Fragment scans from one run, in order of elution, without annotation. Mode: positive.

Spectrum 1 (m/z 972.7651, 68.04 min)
467.3640 (100), 439.3491 (40), 483.3510 (27), 383.2205 (24), 814.7844 (20), 609.5707 (20), 437.3195 (17), 796.7387 (16), 355.2673 (14), 465.4302 (12), 353.2433 (12), 637.5701 (12), 830.6744 (11), 938.8965 (10), 770.6452 (10), 399.2507 (8), 438.3703 (8), 495.4276 (7), 672.5881 (7), 671.4676 (7), 954.9111 (7), 381.2615 (7), 415.2866 (7), 557.4384 (6), 814.0049 (5), 511.3638 (5), 515.4615 (5), 858.6736 (4), 938.2635 (4), 653.5977 (4), 371.3071 (4), 227.1724 (4), 411.4192 (4), 579.6285 (4), 784.6512 (4), 409.3644 (3)

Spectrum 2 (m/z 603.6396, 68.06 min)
585.6905 (100), 265.2857 (40), 545.6676 (16), 529.6166 (13), 519.6003 (12), 321.3165 (11), 567.6437 (11), 561.6346 (10), 584.8740 (10), 477.5359 (10), 393.4441 (9), 586.6934 (8), 165.1974 (8), 247.2511 (7), 435.4580 (6), 547.5677 (6), 151.1668 (5), 543.5379 (5), 137.1365 (5), 149.1417 (4), 533.6209 (4), 505.6068 (4), 491.6604 (4), 207.1926 (4), 449.5477 (3), 177.2082 (3), 267.2596 (3), 179.2197 (3), 266.3073 (3), 557.5090 (3), 153.0494 (3), 421.5024 (3), 501.5866 (3), 320.3825 (2), 141.0912 (2), 319.3603 (2)

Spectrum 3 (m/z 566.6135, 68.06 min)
566.6146 (100), 300.3247 (43), 282.3142 (16), 341.3590 (8), 256.2622 (7), 257.2659 (5), 340.3555 (5), 313.3278 (5), 267.2670 (4), 285.2969 (4), 284.2936 (4), 312.3245 (4), 548.5643 (3), 296.3297 (2), 310.3454 (2)

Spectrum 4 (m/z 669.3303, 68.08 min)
606.6515 (100), 538.5910 (33), 412.4125 (27), 384.3817 (27), 426.4280 (23), 352.3916 (21), 440.4436 (20), 454.4592 (19), 398.3976 (14), 296.3297 (14), 468.4760 (14), 408.4543 (8), 482.4911 (8), 370.3651 (8), 650.6830 (8), 496.5064 (6), 380.4241 (6), 594.6133 (6), 394.4388 (6), 510.5221 (6), 338.3756 (5), 524.5837 (5), 123.1161 (5), 651.6843 (5), 109.1004 (5), 132.1376 (5), 413.4163 (5), 299.3159 (5), 284.2930 (4), 340.3568 (4), 385.3849 (4), 324.3605 (3), 355.3788 (3), 566.5767 (3), 524.5197 (3), 146.1534 (3)

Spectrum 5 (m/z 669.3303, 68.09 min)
606.7388 (100), 538.6325 (17), 650.7640 (14), 651.7601 (13), 652.3826 (7), 426.4949 (7), 295.2703 (6), 384.4424 (5), 412.4576 (5), 398.4548 (4), 454.5099 (4), 340.1744 (3), 370.4186 (3), 524.6881 (3), 394.4824 (2), 613.6059 (2), 552.7000 (1), 355.4185 (1), 551.7609 (1), 482.5173 (1), 380.4660 (1), 594.8627 (1)

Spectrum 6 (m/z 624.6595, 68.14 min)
624.6614 (100), 324.3327 (12), 268.2705 (11), 267.2669 (9), 323.3292 (7), 352.3919 (5), 325.3361 (4), 296.3295 (4), 606.6511 (4), 269.2734 (3), 536.5747 (2), 550.5898 (2), 300.3247 (2), 356.3870 (2), 522.5581 (2), 508.5433 (1), 451.5039 (1), 270.3144 (1), 605.6311 (1), 494.5275 (1), 282.3138 (1), 466.4970 (1), 271.3177 (1), 480.5079 (1), 357.3911 (1)

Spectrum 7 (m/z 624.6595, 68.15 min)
624.6673 (100), 324.3289 (17), 323.3793 (12), 267.2641 (11), 268.2559 (10), 606.6641 (9), 325.3446 (3), 352.3826 (3), 357.4166 (3), 356.3995 (3), 296.3450 (3), 300.3299 (2), 605.6787 (2), 301.3323 (2), 269.2360 (2), 536.5770 (2), 550.6914 (2), 607.7094 (2), 522.5571 (1), 508.6041 (1), 270.2873 (1), 358.4253 (1), 568.5739 (1), 494.5596 (1), 295.3197 (1), 520.6343 (1)

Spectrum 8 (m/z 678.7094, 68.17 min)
678.7093 (100), 366.3715 (5), 352.3922 (5), 660.6991 (3), 661.7026 (2), 353.3953 (1), 367.3748 (1), 662.7137 (1), 356.3874 (1)

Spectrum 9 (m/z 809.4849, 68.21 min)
435.4004 (100), 417.4345 (50), 792.2985 (25), 339.9831 (15), 790.6935 (2), 436.4725 (2), 277.3302 (1), 319.3627 (1), 347.4251 (1), 291.3397 (1)

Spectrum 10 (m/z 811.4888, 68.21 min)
435.4966 (100), 437.5020 (79), 436.5013 (76), 417.4675 (50), 419.4957 (42), 794.0322 (42), 418.4819 (35), 794.7039 (31), 793.1658 (23), 340.1008 (18), 341.9721 (13), 184.1522 (11), 341.0841 (9), 753.8492 (5), 755.8011 (4), 792.0820 (3), 775.8210 (2), 751.8836 (2), 754.9716 (2), 319.3481 (2), 752.7310 (2), 454.5329 (2), 723.7592 (2), 237.1821 (1), 347.4252 (1), 670.8578 (1), 348.4074 (1), 680.1240 (1), 305.3656 (1), 438.3013 (1), 235.2275 (1), 185.1801 (1), 751.0912 (1), 537.6358 (1), 768.8256 (1)

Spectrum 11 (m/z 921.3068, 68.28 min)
221.0833 (100), 225.0418 (61), 149.0441 (52), 281.0497 (40), 239.0938 (30), 222.0838 (28), 207.0314 (26), 299.0601 (26), 295.1014 (21), 147.0648 (18), 226.0420 (16), 282.0500 (16), 184.0724 (14), 300.0605 (11), 355.0683 (10), 296.1023 (9), 240.0945 (8), 356.0686 (7), 369.1199 (6), 208.0315 (5), 167.0545 (5), 150.0430 (5), 209.0104 (5), 370.1205 (4), 341.0168 (3), 285.0080 (2), 266.9965 (2), 359.0263 (2), 148.0634 (2), 313.1112 (2), 227.0215 (2), 286.0081 (1), 342.0151 (1), 267.9981 (1), 314.1125 (1)

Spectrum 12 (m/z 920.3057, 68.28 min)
221.0834 (100), 225.0420 (60), 149.0442 (42), 281.0499 (42), 239.0940 (29), 299.0604 (26), 207.0315 (24), 295.1017 (20), 147.0650 (15), 355.0685 (11), 184.0726 (10), 222.0838 (8), 369.1198 (7), 209.0108 (5), 167.0548 (5), 226.0420 (4), 282.0505 (4), 341.0161 (3), 285.0087 (3), 300.0604 (3), 240.0946 (3), 296.1021 (2), 359.0273 (2), 356.0700 (2), 266.9980 (2), 150.0431 (2), 208.0313 (1), 313.1120 (1), 227.0211 (1), 370.1211 (1)

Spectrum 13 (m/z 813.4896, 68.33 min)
795.8410 (100), 184.0569 (78), 437.4588 (57), 436.4770 (48), 794.9280 (36), 796.7150 (30), 419.4852 (26), 435.4210 (19), 438.5128 (18), 341.9945 (14), 474.3442 (9), 628.7509 (9), 475.4304 (9), 291.3027 (8), 753.8704 (7), 755.8915 (7), 767.8741 (6), 777.8837 (6), 417.4753 (6), 725.4691 (6), 754.8859 (5), 343.0403 (5), 341.2119 (3), 671.7942 (3), 629.7042 (3), 672.7385 (3), 560.1579 (3), 628.0436 (3), 185.1678 (3), 557.6871 (3), 776.8839 (3), 685.8337 (3), 586.7347 (3), 781.9759 (3), 363.7067 (3), 713.8411 (3)

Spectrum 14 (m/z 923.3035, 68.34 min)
221.0831 (100), 225.0417 (63), 149.0441 (55), 222.0839 (39), 281.0497 (36), 239.0938 (28), 223.0796 (28), 207.0314 (27), 226.0420 (21), 147.0648 (20), 299.0603 (20), 282.0497 (19), 283.0470 (16), 227.0382 (16), 295.1012 (15), 300.0606 (14), 184.0722 (13), 240.0946 (10), 296.1019 (10), 301.0580 (10), 151.0404 (9), 150.0430 (7), 241.0905 (7), 297.0993 (7), 355.0675 (7), 208.0318 (7), 209.0266 (6), 209.0110 (6), 357.0681 (6), 167.0546 (5), 284.0475 (5), 356.0670 (5), 224.0809 (4), 148.0642 (4), 369.1215 (3), 371.1195 (3)

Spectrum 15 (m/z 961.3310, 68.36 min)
943.9501 (100), 944.9200 (62), 943.0531 (47), 925.9163 (34), 901.9778 (25), 926.9111 (12), 887.9988 (11), 901.0309 (10), 925.0394 (7), 923.9772 (5), 887.0533 (5), 886.1689 (4), 854.7828 (4), 577.4854 (4), 897.9355 (4), 929.0536 (4), 652.5789 (4), 688.6793 (4), 858.1180 (3), 395.3810 (3), 653.6732 (3), 899.2380 (3), 692.1840 (3), 945.9786 (3), 930.0862 (3), 661.6389 (3), 634.6005 (3), 552.6178 (3), 742.8612 (3), 657.8325 (3), 881.0729 (3), 605.7985 (3), 853.8215 (3), 903.0396 (3), 673.8318 (3), 578.7698 (3)

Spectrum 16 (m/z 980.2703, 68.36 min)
281.0498 (100), 221.0833 (96), 341.0160 (94), 355.0684 (87), 299.0603 (73), 149.0441 (70), 359.0269 (66), 225.0419 (52), 415.0349 (44), 239.0939 (28), 429.0865 (27), 285.0082 (26), 147.0650 (23), 207.0316 (22), 266.9978 (20), 400.9827 (17), 344.9751 (16), 326.9652 (12), 167.0546 (8), 474.9985 (6), 324.9851 (5), 418.9934 (4), 295.1011 (4), 503.1009 (3), 209.0109 (3), 283.0304 (2), 489.0602 (2), 265.0176 (2), 460.9495 (2), 223.0631 (2), 678.5613 (1), 91.0569 (1), 110.0618 (1), 259.1505 (1), 721.8668 (1), 434.1094 (1)

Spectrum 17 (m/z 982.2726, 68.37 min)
281.0496 (100), 221.0833 (96), 149.0441 (85), 341.0157 (71), 355.0682 (66), 299.0602 (56), 359.0266 (50), 225.0418 (45), 356.0679 (34), 343.0140 (31), 415.0350 (31), 357.0660 (29), 283.0473 (28), 342.0155 (28), 282.0509 (26), 147.0647 (25), 239.0936 (24), 222.0845 (24), 207.0313 (23), 285.0089 (22), 361.0240 (22), 417.0323 (21), 301.0568 (20), 360.0280 (19), 223.0800 (19), 300.0603 (18), 429.0861 (18), 416.0348 (16), 266.9970 (15), 430.0863 (11), 400.9827 (11), 431.0841 (10), 167.0544 (10), 226.0419 (10), 401.9832 (9), 326.9631 (8)

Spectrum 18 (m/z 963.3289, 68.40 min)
945.9339 (100), 945.1638 (45), 946.8705 (37), 927.9725 (32), 902.9072 (18), 928.9989 (16), 854.6091 (10), 827.9982 (9), 889.0534 (9), 927.2927 (8), 589.5656 (8), 689.4642 (7), 890.0168 (6), 786.8759 (6), 903.9736 (6), 693.7783 (5), 912.9702 (5), 625.8222 (5), 852.0447 (5), 679.5668 (5), 838.6159 (5), 675.6080 (5), 959.6426 (4), 613.8322 (4), 605.7557 (4), 835.6940 (4), 887.8685 (4), 837.8412 (4), 890.9614 (4), 887.1801 (4), 685.5817 (4), 850.8888 (4), 617.6085 (4), 795.8578 (4), 706.4241 (4), 793.5776 (4)

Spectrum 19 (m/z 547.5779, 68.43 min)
529.5978 (100), 530.5721 (45), 474.4862 (43), 151.1467 (20), 193.2007 (17), 477.5801 (13), 435.4885 (12), 265.2596 (12), 123.0993 (12), 393.4193 (12), 407.4825 (10), 137.1521 (8), 491.5253 (8), 295.2922 (7), 323.3792 (7), 179.1733 (7), 267.2786 (7), 449.5390 (6), 520.7125 (5), 139.1299 (4), 361.3741 (4), 518.7225 (4), 403.4501 (4), 296.3574 (4), 307.3292 (4), 308.3711 (4), 221.2105 (4), 445.5131 (3), 207.2345 (3), 225.2693 (2), 291.2824 (2), 211.2397 (2), 279.2923 (2), 127.1165 (2)

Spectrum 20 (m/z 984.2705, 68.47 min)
221.0831 (100), 149.0443 (94), 281.0492 (66), 299.0604 (59), 225.0407 (52), 357.0655 (51), 355.0684 (51), 343.0136 (48), 283.0473 (47), 282.0495 (45), 341.0165 (44), 356.0688 (44), 361.0246 (40), 342.0153 (34), 301.0575 (33), 147.0647 (29), 359.0291 (29), 360.0280 (27), 223.0805 (25), 226.0419 (23), 222.0841 (23), 239.0923 (23), 417.0327 (20), 207.0302 (19), 285.0084 (19), 227.0373 (18), 416.0301 (18), 150.0419 (16), 344.0087 (16), 151.0410 (16), 358.0685 (15), 300.0592 (15), 923.8756 (14), 241.0909 (13), 415.0345 (13), 510.3361 (12)

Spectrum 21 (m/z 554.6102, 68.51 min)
554.6123 (100), 297.3336 (34), 296.3303 (25), 535.5991 (18), 536.6028 (6), 298.3369 (5), 301.3283 (4), 300.3251 (3)

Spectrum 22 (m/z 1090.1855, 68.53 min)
552.6047 (100), 538.5889 (99), 296.3295 (31), 282.3141 (10), 534.5943 (7), 520.5782 (6), 300.3243 (3), 324.3606 (1), 254.2823 (1)

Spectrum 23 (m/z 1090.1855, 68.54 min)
552.7281 (100), 538.7553 (98), 539.5667 (16), 553.5542 (15), 520.7953 (1), 535.0124 (1)

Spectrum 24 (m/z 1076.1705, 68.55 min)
552.7281 (100), 524.7162 (89), 553.5416 (12), 525.5720 (11), 538.7026 (2), 506.7331 (1)

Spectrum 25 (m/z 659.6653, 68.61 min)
109.1005 (100), 659.6746 (84), 123.1162 (83), 137.1318 (66), 95.0848 (63), 151.1473 (58), 113.0590 (56), 155.1060 (36), 97.1004 (36), 111.1162 (35), 137.0954 (28), 179.1423 (22), 121.1005 (21), 151.1109 (21), 123.0798 (20), 135.1161 (19), 165.1266 (18), 127.0747 (17), 197.1527 (17), 169.1214 (17), 149.1317 (16), 641.6599 (16), 179.1783 (16), 141.0904 (16), 125.1321 (16), 163.1471 (14), 193.1579 (14), 183.1370 (14), 109.0641 (14), 193.1944 (13), 221.1891 (13), 207.1733 (12), 211.1681 (12), 107.0850 (11), 161.1319 (11), 111.0800 (10)

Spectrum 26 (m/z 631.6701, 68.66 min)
613.6657 (100), 631.6755 (73), 614.6395 (13), 193.2107 (8), 612.8588 (6), 151.1531 (6), 599.6218 (5), 595.6296 (4), 179.1240 (3), 575.5117 (3), 165.1847 (3), 573.5829 (3), 235.2777 (3), 137.1460 (3), 547.6274 (3), 571.7850 (3), 379.4221 (2), 435.4929 (2), 207.1193 (2), 421.5064 (2), 463.3926 (2), 561.6642 (2), 365.3669 (2), 265.2860 (2), 125.1477 (2), 585.5585 (2), 477.5291 (2), 557.7015 (2), 519.5925 (2), 211.2042 (2), 487.6546 (2), 615.5087 (2), 141.1706 (1), 616.6492 (1), 209.2541 (1), 507.6764 (1)

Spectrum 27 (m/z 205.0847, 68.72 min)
135.1161 (100), 149.0583 (91), 205.0861 (69), 135.0793 (62), 119.0721 (50), 177.8714 (48)

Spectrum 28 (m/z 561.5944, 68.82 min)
543.5872 (100), 339.4102 (30), 477.4939 (17), 338.4008 (16), 435.4751 (15), 421.4376 (14), 165.1470 (13), 393.4381 (13), 365.3727 (13), 379.3978 (13), 337.3338 (13), 505.5636 (12), 463.4604 (12), 449.5433 (11), 323.2913 (11), 351.3496 (11), 309.2951 (11), 295.3029 (11), 123.1065 (10), 151.1598 (10), 355.3871 (8), 137.1478 (8), 267.2761 (6), 281.2409 (6), 193.1941 (6), 207.1727 (6), 179.1294 (5), 354.3978 (5), 253.2823 (5), 417.4176 (4), 333.3978 (4), 514.3571 (4), 249.2597 (4), 306.2865 (4), 525.5897 (4), 225.2858 (4)

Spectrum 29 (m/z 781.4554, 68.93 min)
407.3839 (100), 763.8291 (51), 389.4647 (41), 764.6346 (40), 725.6965 (29), 724.7025 (29), 762.8330 (21), 746.8265 (17), 340.0229 (16), 392.4698 (11), 723.7017 (10), 640.7505 (9), 552.6874 (7), 393.3538 (7), 735.8542 (5), 745.9305 (5), 390.4076 (5), 721.7586 (4), 277.2409 (4), 669.7451 (4), 527.5802 (3), 722.6531 (3), 654.6914 (3), 627.5504 (3), 734.7166 (3), 707.8034 (3), 421.3795 (3), 739.8918 (3), 749.7650 (3), 391.3022 (3), 420.4586 (2), 753.9397 (2), 652.3458 (2), 528.7015 (2), 737.7991 (2), 668.6909 (2)

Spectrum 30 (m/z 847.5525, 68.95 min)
491.5485 (100), 830.0587 (19), 662.7131 (14), 321.9802 (12), 830.7476 (11), 828.8941 (7), 184.1304 (6), 787.0154 (3), 661.8185 (2), 812.0698 (2), 791.7058 (2), 787.9310 (2), 492.5082 (1), 291.2278 (1), 813.0496 (1), 590.7966 (1), 784.9104 (1), 319.3951 (1), 375.4366 (1), 706.8123 (1), 591.6381 (1), 592.7064 (1), 604.7269 (1), 618.6307 (1)

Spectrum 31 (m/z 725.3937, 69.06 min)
707.7457 (100), 351.3391 (86), 708.4373 (66), 706.7626 (64), 364.2709 (38), 339.9537 (31), 365.2343 (30), 669.6462 (26), 333.3180 (25), 690.7703 (10), 667.7578 (10), 362.3398 (9), 361.2999 (9), 627.6669 (8), 689.8165 (7), 666.6230 (6), 608.7429 (5), 613.3950 (4), 594.7623 (4), 668.7000 (4), 584.4705 (3), 662.8126 (3), 557.3846 (3), 193.0469 (3), 263.1579 (3), 665.7740 (3), 651.7432 (3), 457.4303 (3), 641.6658 (3), 650.8707 (3), 473.3797 (3), 380.4541 (3), 693.8781 (3), 597.6296 (3), 709.2607 (3), 587.6962 (3)

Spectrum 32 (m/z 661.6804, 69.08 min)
643.7023 (100), 625.6797 (19), 603.6882 (6), 619.6367 (5), 605.5919 (5), 644.6886 (5), 629.6704 (3), 577.6458 (3), 601.7162 (3), 585.6561 (3), 615.6984 (2), 395.4450 (2), 521.3872 (2), 591.5577 (2), 409.4939 (2), 493.5402 (2), 191.2420 (2), 325.3778 (2), 587.6451 (2), 353.3775 (2), 451.5164 (2), 461.4587 (2), 381.4384 (2), 367.3553 (1), 465.4880 (1), 391.4062 (1), 437.4601 (1), 149.1660 (1), 379.3900 (1), 338.3948 (1), 177.2227 (1), 163.1399 (1), 549.6761 (1), 559.5557 (1), 297.3724 (1), 561.6203 (1)

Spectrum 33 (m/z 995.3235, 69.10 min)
221.0830 (100), 225.0416 (61), 149.0440 (55), 281.0501 (37), 239.0937 (31), 222.0833 (24), 207.0310 (21), 147.0649 (20), 299.0609 (19), 223.0799 (15), 282.0507 (13), 226.0428 (12), 295.1022 (11), 355.0629 (10), 227.0388 (8), 301.0592 (8), 209.0124 (7), 300.0587 (7), 283.0463 (6), 240.0950 (5), 208.0316 (4), 296.1000 (4), 343.6711 (4), 545.8750 (4), 120.1567 (4), 167.0547 (4), 297.8260 (3), 123.0373 (3), 620.7364 (3), 448.1944 (3), 822.0043 (3), 155.8224 (3), 732.0266 (3), 114.8646 (3)

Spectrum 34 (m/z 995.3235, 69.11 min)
221.0831 (100), 225.0416 (62), 149.0441 (45), 281.0498 (36), 299.0599 (29), 222.0835 (27), 239.0938 (26), 207.0314 (26), 295.1006 (15), 147.0648 (14), 282.0504 (14), 226.0421 (12), 355.0672 (10), 240.0942 (8), 296.1032 (8), 300.0622 (7), 150.0430 (7), 209.0108 (5), 167.0545 (4), 285.0090 (4), 546.5493 (3), 533.9295 (3), 668.3860 (2), 698.1490 (2), 317.3044 (2), 813.5897 (2), 94.8876 (2)

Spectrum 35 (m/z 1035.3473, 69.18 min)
1019.0269 (100), 1020.0524 (74), 923.6669 (17), 1020.7653 (15), 962.7043 (13), 949.6292 (12), 1006.1492 (11), 992.0357 (10), 925.9346 (10), 892.0350 (10), 475.4785 (10), 1005.0381 (10), 769.8699 (10), 659.5607 (9), 978.8845 (8), 978.0922 (8), 879.7774 (8), 947.3098 (8), 569.7336 (8), 474.2635 (8), 752.7689 (7), 1002.1079 (7), 469.4256 (7), 867.9544 (7), 993.8025 (7), 959.9432 (6), 936.0065 (6), 630.7021 (6), 459.2486 (6), 977.1746 (6), 830.7092 (6), 483.6671 (6), 954.0791 (6), 786.6625 (6), 729.7613 (6), 838.8555 (6)

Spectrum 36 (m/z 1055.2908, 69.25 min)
221.0832 (100), 281.0499 (88), 355.0681 (83), 149.0439 (69), 299.0606 (57), 341.0160 (56), 225.0417 (51), 359.0264 (39), 356.0685 (36), 239.0939 (34), 285.0088 (33), 415.0349 (31), 357.0656 (30), 147.0651 (26), 282.0503 (23), 343.0134 (22), 283.0474 (21), 222.0837 (21), 207.0313 (21), 342.0171 (20), 360.0265 (18), 266.9978 (17), 309.2762 (16), 223.0793 (16), 416.0333 (15), 300.0612 (15), 400.9839 (14), 226.0409 (12), 361.0227 (12), 429.0903 (9), 417.0324 (9), 301.0591 (8), 287.0052 (8), 402.9760 (8), 344.9754 (8), 326.9624 (8)

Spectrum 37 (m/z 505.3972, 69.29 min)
487.5557 (100), 151.1513 (18), 488.5284 (13), 123.1652 (10), 109.1452 (8), 193.2395 (8), 137.1301 (8), 265.2715 (7), 379.4666 (6), 209.2074 (5), 283.2490 (5), 179.2060 (5), 296.3313 (5), 447.5053 (4), 417.4262 (4), 253.1474 (4), 448.8333 (4), 275.2765 (4), 309.3646 (4), 281.2473 (3), 459.4750 (3), 471.4986 (3), 191.2330 (3), 239.2719 (3), 291.2383 (3), 469.6678 (3), 461.4633 (3), 236.8271 (3), 500.0219 (3), 135.0842 (2), 392.2910 (2), 430.2725 (2)

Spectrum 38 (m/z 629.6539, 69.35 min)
629.6509 (100), 611.6138 (85), 191.1584 (10), 612.5627 (8), 167.1288 (7), 571.6039 (7), 233.2134 (5), 517.5651 (4), 377.3369 (4), 341.1881 (4), 585.6716 (3), 593.6108 (3), 177.1797 (3), 572.6351 (3), 149.1522 (3), 573.6440 (3), 205.1739 (3), 151.1675 (2), 475.5442 (2), 461.4706 (2), 419.5058 (2), 515.6594 (2), 518.5186 (2), 541.6025 (2), 559.6829 (2), 137.0599 (2), 153.1847 (2), 569.6326 (2), 433.4676 (2), 347.3835 (2), 555.6072 (2), 179.2303 (2), 163.1987 (2), 363.4222 (2), 487.5532 (2), 165.1788 (2)

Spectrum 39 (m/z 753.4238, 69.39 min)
735.7399 (100), 379.3633 (75), 736.4974 (45), 361.3760 (36), 734.7224 (28), 392.2324 (21), 393.3271 (20), 697.5633 (18), 340.0150 (17), 552.6027 (12), 364.3199 (11), 479.4086 (8), 390.3214 (7), 696.6458 (7), 365.3328 (7), 480.4905 (7), 202.1873 (6), 695.7519 (5), 612.6149 (5), 362.3574 (5), 622.8760 (4), 496.5474 (4), 389.3980 (4), 571.6979 (4), 508.4408 (4), 482.4385 (3), 709.6576 (3), 495.5161 (3), 673.8071 (3), 707.7396 (3), 557.6155 (3), 693.0059 (3), 249.2880 (3), 481.5177 (3), 305.3255 (3), 718.8032 (3)

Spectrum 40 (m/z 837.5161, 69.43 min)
463.5023 (100), 445.5425 (52), 820.4401 (18), 340.0186 (15), 819.1877 (4), 780.7592 (4), 781.8656 (3), 444.5081 (2), 652.6922 (1)

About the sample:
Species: Homo sapiens
Acquired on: LTQ Orbitrap Velos
Method: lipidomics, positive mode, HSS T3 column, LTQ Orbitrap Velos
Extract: MPLEx chloroform phase (lipids)
Time: 24 h
Treatment: mock infection
Material: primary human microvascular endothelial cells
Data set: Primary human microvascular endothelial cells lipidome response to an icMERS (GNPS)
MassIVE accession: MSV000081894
